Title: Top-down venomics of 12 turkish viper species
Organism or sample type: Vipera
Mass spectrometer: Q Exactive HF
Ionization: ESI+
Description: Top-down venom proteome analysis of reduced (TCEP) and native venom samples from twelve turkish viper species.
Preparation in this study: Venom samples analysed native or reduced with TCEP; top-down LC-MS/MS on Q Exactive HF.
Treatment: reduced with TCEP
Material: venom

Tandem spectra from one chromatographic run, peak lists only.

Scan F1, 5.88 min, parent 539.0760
MAIN PEAKS, over 25%: 307.0254 289.0149 235.0044. OTHER PEAKS, up to 25%: 330.0415 308.0289 290.0182 216.9939 110.0716.

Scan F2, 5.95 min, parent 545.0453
MAIN PEAKS, over 25%: 295.0318 223.0107. OTHER PEAKS, up to 25%: 527.0346 509.0242 455.0137 447.0236 367.0056 331.0056 313.0297 312.9951 294.9844 251.0679 233.0574 216.9234 216.9222 216.9137 161.0363 156.0769 129.1024 110.0716 84.0813 70.0658.

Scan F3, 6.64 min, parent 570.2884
MAIN PEAKS, over 25%: 72.0814. OTHER PEAKS, up to 25%: 247.1037 230.0772 214.1186 213.0506 212.0667 197.1286 188.0667 185.0558 133.0609 87.0558 70.0658 70.0294.

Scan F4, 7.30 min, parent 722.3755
MAIN PEAKS, over 25%: 213.1598 203.0849 185.1649 86.0970 72.0814. OTHER PEAKS, up to 25%: 387.1696 375.1333 316.1690 312.2281 304.1325 288.1012 286.1220 272.1241 214.1632 207.0977 203.1027 189.0871 186.1683 185.0922 175.1078 171.0765 74.0607.

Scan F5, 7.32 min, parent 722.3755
MAIN PEAKS, over 25%: 213.1598 203.0850 185.1649 86.0970 72.0814. OTHER PEAKS, up to 25%: 415.2373 387.1696 316.1690 312.2281 304.1325 288.1013 286.1220 272.1241 214.1632 207.0977 203.1027 189.0871 186.1683 185.0922 175.1078 171.0765 74.0607.

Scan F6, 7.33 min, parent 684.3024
MAIN PEAKS, over 25%: 242.1499 131.1181 86.0970. OTHER PEAKS, up to 25%: 313.1870 285.0904 244.0751 225.1235 208.0969 200.1031 182.0813.

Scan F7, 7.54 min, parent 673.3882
MAIN PEAKS, over 25%: 217.7831 129.1024 84.0813. OTHER PEAKS, up to 25%: 412.2918 394.2812 303.3290 217.8039 217.8023 217.8010 217.7997 217.7983 217.7869 217.7853 130.1058 86.0970 70.0658.

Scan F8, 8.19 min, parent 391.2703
MAIN PEAKS, over 25%: 318.1812 74.0971. OTHER PEAKS, up to 25%: 319.1847 70.0658.

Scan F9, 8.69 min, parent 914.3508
MAIN PEAKS, over 25%: 914.3511 728.2719. OTHER PEAKS, up to 25%: 729.2756 671.2504 666.2603 625.2449 568.2236 480.1812 217.7442.

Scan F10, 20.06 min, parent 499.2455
MAIN PEAKS, over 25%: 175.1118 137.0598 57.0706. OTHER PEAKS, up to 25%: 499.2455 251.0679 193.1224 176.1152 138.0631 107.0495.

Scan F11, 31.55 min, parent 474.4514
MAIN PEAKS, over 25%: 74.0970. OTHER PEAKS, up to 25%: 303.3301 219.0056 219.0038 57.0706.

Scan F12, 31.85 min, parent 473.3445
MAIN PEAKS, over 25%: 473.3448 74.0970. OTHER PEAKS, up to 25%: 303.3297 219.0270 219.0252 219.0240 80.9484 64.9780.

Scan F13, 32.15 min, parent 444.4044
MAIN PEAKS, over 25%: 91.0579 74.0971. OTHER PEAKS, up to 25%: 359.0284 303.3290 220.9727 202.9621 167.0556 89.0602 83.0861 80.9484 73.0474 57.0706.

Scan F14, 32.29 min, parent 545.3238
MAIN PEAKS, over 25%: 545.3240. OTHER PEAKS, up to 25%: 321.1099 303.3304 303.3278 252.0714 251.0680 233.0575 177.0313 161.0364 159.0207 133.0861 99.0445 90.9772 89.0603 80.9484 74.0971 64.9781 57.0706.

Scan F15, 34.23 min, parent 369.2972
MAIN PEAKS, over 25%: 369.2975 116.0529. OTHER PEAKS, up to 25%: 306.2792 303.3307 285.0097 219.0679 219.0660 219.0647 134.0633 117.0563 93.0371 91.0579 75.0267.

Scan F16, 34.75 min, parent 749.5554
MAIN PEAKS, over 25%: 74.0971. OTHER PEAKS, up to 25%: 303.3289 217.2609 217.2597 217.2585 217.2570 217.2555 217.2521 217.2500 136.0758 89.0602 86.0970 70.0658.

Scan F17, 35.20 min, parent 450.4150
MAIN PEAKS, over 25%: 74.0971. OTHER PEAKS, up to 25%: 360.3236 217.9626 217.9578 57.0706.

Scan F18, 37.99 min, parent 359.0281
MAIN PEAKS, over 25%: 219.1449 219.1427 93.0547 91.0579. OTHER PEAKS, up to 25%: 325.2513 303.3291 291.3141 288.0063 287.0065 286.0093 219.1539 219.1522 219.1506 219.1493 219.1480 219.1466 219.1408 93.0371 92.0575 75.0442 74.0470 73.0475.

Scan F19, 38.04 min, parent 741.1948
MAIN PEAKS, over 25%: 359.0285 303.3301 299.0618 219.0631 219.0614 167.0556 91.0579. OTHER PEAKS, up to 25%: 658.9413 579.0206 501.9068 403.3816 344.9762 299.2598 285.0098 281.0513 239.0950 225.0431 149.0450 108.9804 86.1013 73.0475 52.9857.

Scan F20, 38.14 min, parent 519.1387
MAIN PEAKS, over 25%: 299.0617 219.0706 219.0689 167.0555 91.0579. OTHER PEAKS, up to 25%: 478.7991 405.2515 359.0282 345.9759 344.9765 303.3300 300.0648 300.0612 283.0304 281.0511 239.0949 219.0677 149.0450 141.9787 130.9266 128.0372 73.0474.

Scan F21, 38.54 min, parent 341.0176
MAIN PEAKS, over 25%: 299.0617 91.0579 73.0474. OTHER PEAKS, up to 25%: 324.9865 300.0613 285.0097 219.0693.

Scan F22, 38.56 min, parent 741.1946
MAIN PEAKS, over 25%: 359.0286 303.3288 299.0618 219.0661 219.0644 167.0556 91.0579. OTHER PEAKS, up to 25%: 551.0250 535.9744 514.8124 357.3687 344.9764 317.9023 289.9211 285.0096 282.7488 281.0511 239.0950 225.0431 200.1473 149.0450 73.0475.

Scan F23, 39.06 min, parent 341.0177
MAIN PEAKS, over 25%: 91.0579. OTHER PEAKS, up to 25%: 324.9865 300.0614 299.0618 285.0097 219.0715 73.0475.

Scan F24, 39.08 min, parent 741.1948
MAIN PEAKS, over 25%: 359.0285 303.3290 299.0617 219.0680 167.0556 91.0579. OTHER PEAKS, up to 25%: 710.7441 625.9390 584.3124 526.3862 514.7379 415.0368 344.9765 300.0615 281.0511 239.0949 225.0427 219.0664 195.0552 149.0450 127.0557 73.0474.

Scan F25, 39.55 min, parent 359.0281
MAIN PEAKS, over 25%: 219.0766 219.0749 93.0546 92.0574 91.0578. OTHER PEAKS, up to 25%: 306.0166 303.3306 289.0089 289.0032 288.0098 288.0057 287.0063 219.1093 219.1071 219.1049 219.0791 219.0736 218.8901 218.8864 92.0612 74.0470 73.0474.

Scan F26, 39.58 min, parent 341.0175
MAIN PEAKS, over 25%: 91.0578 73.0474. OTHER PEAKS, up to 25%: 324.9864 299.0616 285.0096 219.0721.
